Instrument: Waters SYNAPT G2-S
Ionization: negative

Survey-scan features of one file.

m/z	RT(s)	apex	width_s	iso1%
178.949	245	2.3e2	19	-
173.870	245	1.2e2	10	-
446.157	246	1.4e2	16	-
243.879	247	2.7e2	29	-
279.858	247	2.0e2	8	-
424.815	247	9.8e1	6	-
233.931	248	2.9e2	14	-
325.183	248	2.7e2	33	-
375.875	248	2.4e2	14	-
162.982	248	1.5e2	6	-
285.908	249	1.4e2	7	-
200.881	250	2.7e2	37	-
229.873	250	2.7e2	25	-
320.885	250	2.4e2	17	-
166.925	250	2.1e2	12	-
210.949	250	1.9e2	25	-
246.885	250	1.7e2	15	-
120.937	250	1.5e2	13	-
384.933	250	1.4e2	6	-
427.856	251	1.5e2	24	-
186.113	252	1.7e2	11	-
268.870	252	1.4e2	11	-
134.047	253	2.1e2	37	-
225.896	253	1.2e2	12	-
129.975	255	2.2e2	18	-
440.888	255	2.2e2	26	-
127.015	257	1.8e2	8	-
385.188	258	2.1e2	11	-
437.847	258	1.3e2	9	-
166.910	259	2.4e2	80	-
316.946	259	2.1e2	11	-
162.893	261	1.8e2	15	-
271.874	261	1.6e2	17	-
192.929	261	1.6e2	13	-
291.879	261	1.5e2	12	-
369.860	261	1.4e2	4	-
372.900	262	1.8e2	13	-
307.855	263	2.1e2	19	-
320.885	263	1.8e2	18	-
285.907	263	1.4e2	8	-
120.937	263	1.4e2	8	-
340.007	264	1.7e2	10	-
268.869	264	1.6e2	20	-
184.877	264	1.5e2	14	-
424.816	264	1.3e2	11	-
178.950	266	1.9e2	13	-
446.159	267	2.5e2	24	-
261.848	267	1.5e2	9	-
210.949	268	1.3e2	13	-
271.228	269	2.7e2	8	-
269.213	270	1.4e2	11	-
121.030	271	1.5e2	6	-
256.237	273	2.0e2	10	-
232.915	274	1.4e2	5	-
241.901	277	2.0e2	7	-
150.916	277	1.5e2	14	-
102.949	278	1.9e2	45	-
102.957	279	3.0e2	11	-
385.188	279	1.9e2	21	-
316.946	279	1.7e2	14	-
359.868	279	1.5e2	11	-
172.991	279	1.4e2	12	-
285.906	280	1.6e2	11	-
323.218	280	1.1e2	16	-
317.880	281	2.4e2	17	-
166.910	281	2.0e2	10	-
237.909	281	1.9e2	9	-
200.880	281	1.5e2	7	-
375.875	282	2.8e2	5	-
427.855	282	1.5e2	6	-
243.880	283	2.4e2	9	-
162.893	283	2.2e2	14	-
158.978	283	1.8e2	14	-
185.884	283	1.7e2	23	-
135.902	284	2.5e2	37	-
240.907	284	2.4e2	8	-
211.908	284	1.7e2	11	-
151.013	285	3.0e2	12	-
127.015	285	1.8e2	8	-
256.236	285	1.7e2	9	-
631.179	285	1.6e2	19	-
446.906	285	9.8e1	5	-
118.966	286	1.5e2	7	-
129.976	288	2.2e2	19	-
446.154	289	1.6e2	12	-
340.007	290	2.1e2	27	-
178.949	290	1.8e2	12	-
294.886	291	1.5e2	8	-
180.912	291	1.0e2	19	-
269.212	292	2.0e2	20	-
135.901	293	2.9e2	8	-
297.244	294	2.8e2	16	-
284.268	294	1.5e2	13	-
372.898	299	2.2e2	16	-
320.884	302	1.8e2	10	-
151.012	303	3.0e2	12	-
322.885	303	2.0e2	18	-
307.856	303	2.0e2	16	-
420.842	303	1.4e2	12	-
156.895	303	1.3e2	9	-
369.861	305	1.8e2	10	-
149.907	305	1.5e2	12	-
173.872	306	1.4e2	9	-
446.905	306	1.2e2	10	-
233.930	307	1.7e2	25	-
391.840	307	1.4e2	16	-
117.929	308	3.0e2	10	-
200.881	308	2.6e2	18	-
162.894	308	1.9e2	18	-
397.859	308	1.6e2	12	-
384.933	309	1.3e2	14	-
118.967	311	2.1e2	11	-
375.875	312	1.8e2	22	-
340.003	312	1.6e2	9	-
316.946	313	2.9e2	12	-
150.916	313	2.1e2	22	-
237.907	313	1.6e2	15	-
166.911	314	2.0e2	17	-
134.047	314	1.9e2	21	-
297.899	314	1.8e2	12	-
285.908	314	1.6e2	48	-
356.830	314	1.5e2	13	-
211.908	315	1.9e2	26	-
440.883	315	1.8e2	11	-
178.051	315	1.5e2	7	-
294.828	315	1.4e2	8	-
320.885	316	2.5e2	17	-
135.971	316	1.2e2	10	-
631.179	317	2.5e2	17	-
184.877	317	1.5e2	38	-
274.885	317	1.2e2	12	-
317.880	318	2.8e2	23	-
178.949	318	2.2e2	38	-
427.858	319	1.8e2	14	-
135.902	319	1.5e2	20	-
240.910	320	3.0e2	16	-
359.870	320	2.2e2	36	-
166.925	320	2.1e2	24	-
268.868	320	1.8e2	20	-
475.835	320	1.4e2	11	-
171.102	321	2.6e2	26	-
161.925	323	3.0e2	9	-
246.886	323	1.7e2	27	-
294.886	323	1.4e2	20	-
211.908	324	2.1e2	27	-
236.929	324	1.7e2	10	-
102.949	325	2.8e2	10	-
184.950	325	2.1e2	10	-
446.904	325	1.6e2	19	-
232.915	325	1.1e2	11	-
385.188	326	2.9e2	10	-
143.935	326	2.8e2	39	-
369.860	327	1.6e2	16	-
262.857	327	1.5e2	9	-
335.891	328	2.1e2	17	-
372.899	328	1.6e2	14	-
237.909	328	1.6e2	11	-
118.967	329	1.7e2	10	-
160.893	330	1.0e2	13	-
156.895	332	1.8e2	7	-
120.938	332	1.5e2	8	-
311.169	334	2.5e2	7	-
339.196	334	1.4e2	5	-
241.900	334	8.8e1	8	-
320.886	335	2.3e2	23	-
146.932	335	2.0e2	15	-
176.960	336	2.2e2	14	-
317.878	337	2.7e2	14	-
214.144	337	2.3e2	4	-
151.013	337	2.3e2	37	-
394.891	338	1.1e2	7	-
129.976	339	2.4e2	13	-
420.840	339	1.8e2	17	-
162.893	339	1.8e2	7	-
369.860	339	1.5e2	5	-
240.903	340	3.0e2	10	-
307.890	340	1.4e2	6	-
229.875	341	3.0e2	20	-
297.242	341	2.4e2	19	-
323.853	341	1.9e2	29	-
118.966	341	1.3e2	13	-
178.051	342	1.9e2	10	-
246.885	343	1.8e2	7	-
372.898	343	1.6e2	10	-
100.933	344	1.7e2	20	-
178.949	347	3.1e2	22	-
102.971	347	2.4e2	71	-
192.928	347	2.0e2	28	-
322.885	347	1.4e2	13	-
134.047	348	2.9e2	7	-
166.924	349	1.8e2	31	-
273.061	350	2.5e2	21	-
162.893	350	1.4e2	6	-
191.936	351	9.6e1	11	-
375.163	352	2.7e2	12	-
149.908	352	2.0e2	15	-
365.886	352	1.9e2	14	-
631.172	352	1.4e2	7	-
256.954	353	1.4e2	9	-
211.908	354	1.7e2	10	-
